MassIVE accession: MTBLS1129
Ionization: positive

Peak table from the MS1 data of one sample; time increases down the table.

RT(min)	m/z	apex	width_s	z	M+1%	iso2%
6.48	417.235	1.2e4	4	1	24	-
6.48	510.286	7.5e3	3	2	61	-
6.48	508.284	7.2e3	3	-	-	-
6.48	364.260	7.0e3	3	-	-	-
6.48	251.149	6.8e3	4	-	-	-
6.48	494.219	6.5e3	3	1	40	44
6.48	507.283	5.1e3	3	-	-	-
6.48	476.748	4.6e3	3	-	-	-
6.48	875.591	3.3e3	3	-	-	-
6.48	260.658	1.7e4	4	-	-	-
6.48	247.630	6.6e3	3	-	-	-
6.48	645.280	4.5e3	5	1	43	-
6.48	612.321	4.0e3	6	-	-	-
6.49	629.314	2.2e4	6	1	25	-
6.49	644.263	6.4e3	5	-	-	-
6.50	530.324	8.0e3	4	-	-	-
6.50	570.350	3.4e3	3	-	-	-
6.51	198.939	1.3e4	1	-	-	-
6.51	332.330	1.2e4	2	-	-	-
6.51	151.033	8.9e3	2	-	-	-
6.51	280.094	6.5e3	3	-	-	-
6.51	285.298	4.6e3	3	-	-	-
6.52	594.352	1.3e4	3	1	30	-
6.52	548.370	7.5e3	4	1	29	-
6.52	125.083	4.2e3	13	-	-	-
6.52	564.295	4.1e3	4	-	-	-
6.52	305.664	8.8e3	4	-	-	-
6.52	400.306	3.9e3	5	-	-	-
6.53	363.318	5.5e3	3	-	-	-
6.53	279.092	1.0e4	13	-	-	-
6.53	300.992	7.1e3	6	1	19	-
6.53	278.604	3.3e3	4	-	-	-
6.54	274.656	3.8e3	2	-	-	-
6.54	234.040	3.5e3	2	-	-	-
6.54	406.273	1.6e4	4	-	-	-
6.54	468.307	5.5e3	4	-	-	-
6.54	384.306	3.5e3	5	-	-	-
6.55	399.176	8.2e3	4	1	20	15
6.55	259.150	3.9e3	4	-	-	-
6.55	283.261	9.3e3	3	-	-	-
6.55	383.406	4.8e3	2	-	-	-
6.56	411.094	1.0e4	4	1	38	-
6.56	301.139	4.8e3	5	-	-	-
6.56	435.286	4.7e3	15	-	-	-
6.56	411.089	1.1e4	3	1	37	-
6.57	511.358	6.7e3	6	-	-	-
6.57	255.945	5.7e3	2	-	-	-
6.57	326.378	5.0e3	3	1	28	-
6.57	471.330	3.6e3	11	-	-	-
6.58	231.904	3.4e3	5	-	-	-
6.59	165.045	3.4e3	32	-	-	-
6.61	414.358	1.9e4	3	1	25	8
6.61	252.640	6.2e3	5	-	-	-
6.61	512.306	4.8e3	4	2	65	-
6.61	358.368	5.0e3	3	-	-	-
6.62	310.309	5.7e3	4	-	-	-
6.62	465.542	4.9e3	3	-	-	-
6.62	464.703	1.9e4	3	1	7	-
6.62	292.300	1.2e4	4	1	23	-
6.62	482.234	1.1e4	4	-	-	-
6.62	243.644	1.1e4	4	2	39	-
6.62	270.609	9.0e3	3	-	-	-
6.62	565.256	6.0e3	5	1	25	-
6.62	520.233	5.4e3	4	1	50	52
6.62	464.818	5.2e3	2	-	-	-
6.62	234.037	3.4e3	3	-	-	-
6.63	273.663	1.7e4	4	2	29	-
6.63	530.358	1.4e4	3	1	27	-
6.63	483.290	1.1e4	3	2	55	-
6.63	443.246	9.3e3	4	-	-	-
6.63	441.207	6.8e3	4	1	20	-
6.63	309.279	2.0e4	3	-	-	-
6.63	273.667	1.6e4	3	2	31	-
6.63	525.308	5.6e3	4	-	-	-
6.63	528.340	5.1e3	3	1	22	-
6.63	446.300	3.8e3	4	-	-	-
6.64	780.507	5.5e3	5	-	-	-
6.64	632.321	4.7e3	4	-	-	-
6.65	490.288	7.6e3	3	-	-	-
6.65	463.212	4.4e3	4	-	-	-
6.65	450.294	1.1e4	4	1	20	-
6.65	253.629	9.8e3	3	2	24	-
6.66	261.130	3.6e3	2	-	-	-
6.67	736.485	7.2e3	4	1	42	-
6.67	594.306	6.8e3	3	1	43	-
6.67	510.585	4.9e3	3	-	-	-
6.67	316.635	3.4e3	3	-	-	-
6.68	255.945	6.2e3	8	-	-	-
6.68	316.629	3.5e3	3	-	-	-
6.68	280.157	4.7e3	3	-	-	-
6.69	692.458	6.5e3	4	1	44	-
6.69	389.221	3.8e3	3	-	-	-
6.70	349.295	2.0e4	4	-	-	-
6.70	722.504	4.5e3	5	1	43	-
6.70	151.096	7.6e3	4	-	-	-
6.71	483.288	4.7e3	3	-	-	-
6.71	293.609	4.0e3	4	-	-	-
6.72	343.223	6.2e3	4	-	-	-
6.72	243.647	6.1e3	5	2	42	-
6.72	270.605	5.8e3	6	2	26	-
6.72	464.704	5.7e3	3	-	-	-
6.72	228.229	1.1e4	4	-	-	-
6.72	394.360	8.5e3	3	1	25	-
6.72	426.356	6.9e3	4	-	-	-
6.72	270.609	5.9e3	3	-	-	-
6.72	443.250	5.4e3	6	-	-	-
6.73	678.478	7.0e3	5	1	34	11
6.73	648.432	5.5e3	4	1	41	-
6.73	234.037	4.0e3	4	-	-	-
6.73	570.244	3.3e3	4	-	-	-
6.74	245.635	4.6e3	5	-	-	-
6.74	634.448	8.2e3	5	1	35	-
6.75	82.014	4.2e3	31	-	-	-
6.75	435.284	4.1e3	15	-	-	-
6.76	590.424	9.9e3	5	1	37	-
6.76	604.406	4.6e3	4	1	38	-
6.76	538.346	3.9e3	17	-	-	-
6.77	494.316	6.7e3	21	1	30	-
6.77	215.092	4.9e3	32	-	-	-
6.77	117.958	3.4e3	42	-	-	-
6.78	234.040	4.2e3	15	-	-	-
6.78	546.402	9.2e3	5	1	33	-
6.78	494.322	6.8e3	4	1	29	-
6.79	546.395	9.5e3	4	1	32	-
6.79	551.353	4.0e3	5	-	-	-
6.79	255.942	6.5e3	15	-	-	-
6.79	512.311	4.1e3	4	1	24	-
6.79	394.269	3.7e3	3	1	31	-
6.79	534.389	3.5e3	5	-	-	-
6.80	272.933	3.9e3	9	-	-	-
6.80	115.963	8.6e3	42	-	-	-
6.80	536.371	8.2e3	5	-	-	-
6.80	472.396	7.6e3	3	1	32	-
6.80	502.370	6.8e3	6	1	25	-
6.80	239.966	5.1e3	25	-	-	-
6.80	560.381	4.4e3	3	1	38	-
6.81	463.301	6.4e3	5	-	-	-
6.81	644.370	3.9e3	6	-	-	-
6.81	458.346	3.8e3	5	-	-	-
6.81	360.362	9.7e3	3	-	-	-
6.81	231.907	3.5e3	9	-	-	-
6.83	419.277	6.7e3	5	1	27	-
6.83	184.001	7.1e3	29	-	-	-
6.84	450.354	1.3e4	3	-	-	-
6.84	428.746	5.5e3	2	-	-	-
6.84	272.933	3.7e3	4	-	-	-
6.84	722.514	3.6e3	3	-	-	-
6.85	474.293	1.3e4	3	-	-	-
6.85	245.635	1.2e4	4	2	30	-
6.85	447.218	5.3e3	3	1	20	-
6.85	475.285	3.4e3	8	-	-	-
6.85	574.388	4.7e3	4	1	35	-
6.85	234.037	3.9e3	2	-	-	-
6.86	346.269	4.3e3	3	1	21	-
6.86	496.368	3.8e3	3	-	-	-
6.86	370.267	3.3e3	3	-	-	-
6.86	324.289	3.9e3	3	1	24	-
6.86	262.120	3.7e3	5	-	-	-
6.87	279.092	1.0e4	15	-	-	-
6.87	477.229	7.7e3	4	1	23	-
6.87	313.272	7.0e3	7	1	23	-
6.88	260.638	2.2e4	4	-	-	-
6.88	342.305	2.0e4	4	1	13	-
6.88	520.272	1.1e4	4	1	26	-
6.88	523.234	4.7e3	7	-	-	-
6.88	507.268	4.5e3	7	-	-	-
6.88	476.370	4.4e3	2	-	-	-
6.88	285.241	3.8e3	3	1	21	-
6.88	454.605	3.6e3	2	-	-	-
6.89	375.249	9.4e3	8	1	20	-
6.89	353.265	7.1e3	3	-	-	-
6.89	437.207	3.7e3	2	-	-	-
6.89	786.600	3.7e3	21	-	-	-
6.89	234.040	4.2e3	3	-	-	-
6.90	524.604	7.3e3	3	-	-	-
6.90	323.637	5.0e3	4	2	35	-
6.90	490.333	3.9e3	3	-	-	-
6.90	608.324	1.0e4	3	1	35	8
6.90	312.361	8.6e3	3	-	-	-
6.90	354.283	4.1e3	37	-	-	-
6.90	290.669	3.9e3	3	2	32	-
6.91	240.099	3.7e3	3	-	-	-
6.92	400.377	4.9e3	3	1	29	-
6.93	437.196	3.5e3	2	-	-	-
6.95	234.037	4.5e3	3	-	-	-
6.95	225.911	1.1e4	29	-	-	-
6.95	337.103	4.4e3	27	-	-	-
6.95	538.340	3.4e3	10	-	-	-
6.95	272.936	3.4e3	4	-	-	-
6.96	229.140	4.7e3	36	-	-	-
6.96	478.328	3.9e3	4	-	-	-
6.96	309.202	1.5e4	3	-	-	-
6.96	125.083	7.1e3	35	-	-	-
6.96	201.974	3.3e3	31	-	-	-
6.97	297.238	4.0e3	4	-	-	-
6.97	437.190	3.9e3	5	-	-	-
6.97	603.537	3.3e3	6	-	-	-
6.98	413.267	4.7e3	19	-	-	-
6.98	627.534	4.4e3	28	1	46	-
6.99	387.206	1.4e4	2	-	-	-
6.99	191.615	5.1e3	3	2	31	-
6.99	180.108	3.4e3	3	-	-	-
6.99	441.189	6.7e3	2	1	22	-
6.99	171.102	6.1e3	3	-	-	-
6.99	628.388	3.8e3	3	-	-	-
7.00	782.564	1.9e4	2	1	39	12
7.00	572.368	7.6e3	2	-	-	-
7.00	808.581	7.3e3	2	1	49	-
7.00	725.554	4.9e3	2	-	-	-
7.00	279.612	4.7e3	5	-	-	-
7.00	780.547	3.5e3	2	-	-	-
7.00	425.426	3.4e3	2	-	-	-
7.00	628.380	3.3e3	4	1	32	-
7.00	518.254	1.4e4	4	-	-	-
7.00	411.762	1.2e4	3	2	44	-
7.00	448.290	1.1e4	3	-	-	-
7.00	540.240	1.0e4	4	-	-	-
7.00	550.386	7.5e3	4	-	-	-
7.00	529.254	6.6e3	3	2	48	-
7.00	588.254	6.3e3	3	-	-	-
7.00	583.264	6.2e3	4	1	25	-
7.00	302.616	5.7e3	4	-	-	-
7.00	399.215	5.2e3	3	-	-	-
7.00	403.232	5.1e3	3	-	-	-
7.00	620.196	3.9e3	3	1	38	67
7.00	579.268	3.6e3	2	-	-	-
7.01	198.938	1.2e4	1	-	-	-
7.01	338.343	1.0e4	2	-	-	-
7.01	151.032	7.3e3	1	-	-	-
7.01	255.945	7.2e3	2	-	-	-
7.02	566.276	1.8e4	3	1	27	-
7.02	500.243	9.7e3	5	-	-	-
7.02	290.139	9.6e3	5	-	-	-
7.02	520.772	7.9e3	4	1	19	-
7.02	512.282	6.8e3	3	2	69	-
7.02	760.925	6.5e3	3	2	88	-
7.02	367.179	3.3e3	3	-	-	-
7.02	963.635	2.4e4	3	1	47	13
7.02	504.537	2.2e4	3	-	-	-
7.02	370.366	1.6e4	4	1	26	-
7.02	464.536	1.6e4	3	-	-	-
7.02	483.946	1.4e4	3	-	-	-
7.02	985.610	1.1e4	3	1	51	30
7.02	493.811	8.5e3	4	2	92	-
7.02	252.649	6.2e3	4	2	41	-
7.02	271.980	5.4e3	3	-	-	-
7.02	432.781	4.8e3	3	2	46	-
7.02	940.532	3.9e3	4	-	-	-
7.02	958.533	3.7e3	3	1	50	-
7.02	495.241	3.4e3	5	-	-	-
7.02	270.625	3.4e3	3	-	-	-
7.03	421.269	8.6e3	4	1	22	-
7.03	986.607	6.1e3	3	1	54	-
7.03	459.216	4.8e3	4	-	-	-
7.03	262.153	3.8e3	2	-	-	-
7.03	495.235	3.3e3	5	-	-	-
7.03	273.163	1.5e4	4	-	-	-
7.03	781.953	7.3e3	3	1	40	-
7.04	273.670	1.3e4	3	2	42	-
7.04	541.294	1.1e4	3	2	51	-
7.04	468.442	7.2e3	3	1	32	-
7.04	533.305	6.6e3	3	2	48	-
7.04	773.966	3.3e3	3	2	79	-
7.04	514.333	2.5e4	3	2	59	-
7.04	531.308	1.3e4	3	2	52	-
7.04	442.387	7.1e3	3	1	29	-
7.04	500.796	5.7e3	4	-	-	-
7.04	272.659	4.1e3	4	-	-	-
7.04	491.795	4.0e3	3	2	53	-
7.04	502.790	3.9e3	4	-	-	-
7.05	526.177	2.1e4	3	-	-	-
7.05	184.073	1.3e4	4	-	-	-
7.05	530.376	1.3e4	4	-	-	-
7.05	794.992	6.8e3	3	2	81	-
7.05	283.664	6.8e3	5	-	-	-
7.05	839.522	5.8e3	3	2	95	-
7.05	840.019	5.6e3	3	2	65	-
7.05	177.956	5.1e3	7	-	-	-
7.05	289.651	4.2e3	4	-	-	-
7.05	311.162	9.6e3	4	2	30	-
7.05	528.913	8.8e3	2	-	-	-
7.05	527.483	4.2e3	2	-	-	-
7.05	847.513	3.5e3	3	2	88	-
7.05	295.186	3.3e3	4	-	-	-
7.06	552.332	1.5e4	3	2	45	-
7.06	805.025	1.5e4	3	2	82	-
7.06	535.356	1.4e4	3	2	99	-
7.06	294.188	1.3e4	5	2	47	-
7.06	554.334	1.2e4	3	2	61	-
7.06	396.382	1.1e4	3	1	25	-
7.06	808.025	9.6e3	3	2	112	-
7.06	303.193	7.6e3	5	2	45	-
7.06	291.645	6.8e3	3	1	24	-
7.06	375.215	5.8e3	3	3	56	-
7.06	312.160	4.5e3	5	2	29	-
7.06	797.033	3.7e3	3	2	105	-
7.06	332.129	3.6e3	5	-	-	-
7.06	510.770	3.4e3	4	2	54	-
7.06	592.345	1.1e4	5	1	35	-
7.06	315.649	7.3e3	5	2	36	-
7.06	546.899	6.5e3	3	-	-	-
7.06	585.828	4.8e3	3	2	51	-
7.06	314.027	3.7e3	4	-	-	-
7.06	571.305	3.6e3	3	2	58	-
7.06	388.201	3.5e3	4	2	56	-
7.06	604.305	3.3e3	5	1	45	71
7.07	646.277	2.0e4	4	1	46	19
7.07	323.639	1.5e4	5	2	32	-
7.07	625.312	1.5e4	5	-	-	-
7.07	600.401	8.0e3	3	1	30	-
7.07	332.628	7.4e3	5	-	-	-
7.07	630.301	5.2e3	5	-	-	-
7.07	604.315	3.7e3	4	-	-	-
7.07	331.625	3.6e3	5	-	-	-
7.07	593.812	3.5e3	4	-	-	-
7.07	626.302	9.1e3	5	1	24	-
7.07	614.335	8.3e3	4	1	32	-
7.07	333.625	3.3e3	5	-	-	-
7.08	735.417	4.8e3	3	1	44	-
7.09	724.532	3.6e3	3	-	-	-
7.12	441.296	1.0e4	3	1	25	-
7.12	472.359	4.6e3	6	-	-	-
7.12	503.243	4.2e3	5	-	-	-
7.12	385.288	3.8e3	2	-	-	-
7.13	530.319	1.5e4	4	1	26	-
7.13	273.646	6.6e3	2	-	-	-
7.13	367.319	5.8e3	4	1	27	-
7.13	229.142	4.5e3	5	-	-	-
7.13	406.261	4.0e3	9	-	-	-
7.13	221.120	1.0e4	4	2	29	-
7.13	273.650	7.7e3	3	-	-	-
7.14	311.256	1.4e4	4	1	23	-
7.14	413.222	1.0e4	3	1	26	12
7.14	184.112	9.8e3	4	2	22	-
7.14	237.222	8.3e3	4	-	-	-
7.14	428.330	5.1e3	4	-	-	-
7.15	488.357	2.0e4	6	-	-	-
7.15	329.267	7.8e3	4	-	-	-
7.15	339.287	6.7e3	5	-	-	-
7.15	550.628	4.9e3	3	-	-	-
7.15	351.250	4.7e3	4	-	-	-
7.15	472.366	4.4e3	2	-	-	-
7.15	294.671	2.0e4	4	2	33	-
7.15	706.522	4.8e3	3	1	47	-
7.15	634.334	4.6e3	2	1	40	-
7.16	184.002	4.5e3	7	-	-	-
7.16	475.281	8.2e3	6	1	30	-
7.16	125.085	8.1e3	6	-	-	-
7.16	337.102	4.1e3	11	-	-	-
7.17	450.311	6.1e3	3	-	-	-
7.17	538.345	3.6e3	6	-	-	-
7.17	507.269	1.1e4	3	-	-	-
7.20	341.178	1.7e4	3	1	22	-
7.20	388.391	6.6e3	3	1	27	-
7.20	359.150	5.1e3	3	1	27	-
7.20	354.288	3.7e3	3	-	-	-
7.21	725.551	7.4e3	4	1	44	-
7.21	285.221	6.5e3	4	-	-	-
7.21	780.548	4.1e3	4	1	45	-
7.21	479.242	3.3e3	2	-	-	-
7.21	502.258	8.6e3	5	-	-	-
7.21	261.643	7.8e3	4	-	-	-
7.21	265.166	6.7e3	3	-	-	-
7.21	271.616	4.0e3	4	-	-	-
7.21	504.779	3.6e3	4	-	-	-
7.21	867.536	3.5e3	5	1	54	-
7.21	727.569	3.4e3	5	1	46	-
7.21	300.290	3.3e3	4	-	-	-
7.22	522.249	2.3e4	4	1	30	45
7.22	488.534	1.4e4	3	-	-	-
7.22	484.250	1.3e4	4	-	-	-
7.22	808.581	1.1e4	4	1	45	25
7.22	450.328	1.0e4	4	1	22	-
7.22	735.414	8.3e3	4	1	45	-
7.22	477.312	7.9e3	3	2	60	-
7.22	931.647	6.7e3	3	1	49	23
7.22	423.285	4.7e3	4	-	-	-
7.22	975.612	3.5e3	3	1	53	-
7.22	604.204	3.5e3	5	-	-	-
7.22	254.158	3.5e3	5	-	-	-
7.22	991.568	3.4e3	2	1	41	-
7.22	312.326	1.8e4	4	1	25	-
7.22	448.318	1.7e4	4	-	-	-
7.22	456.622	1.5e4	2	-	-	-
7.22	969.592	1.4e4	3	1	54	26
7.22	467.938	1.3e4	3	-	-	-
7.22	392.291	1.1e4	4	1	23	-
7.22	429.781	1.0e4	3	2	50	-
7.22	534.301	9.1e3	5	1	37	24
7.22	463.256	7.3e3	6	-	-	-
7.22	567.271	6.7e3	5	-	-	-
7.22	506.296	6.4e3	4	-	-	-
7.22	282.143	5.8e3	5	-	-	-
7.22	377.265	5.2e3	4	-	-	-
7.22	987.570	4.1e3	4	1	64	76
7.22	953.620	3.8e3	3	1	66	-
7.22	604.197	3.6e3	6	1	40	-
7.23	337.272	2.5e4	4	1	20	-
7.23	478.387	6.7e3	3	1	25	-
7.23	513.264	3.6e3	4	2	77	-
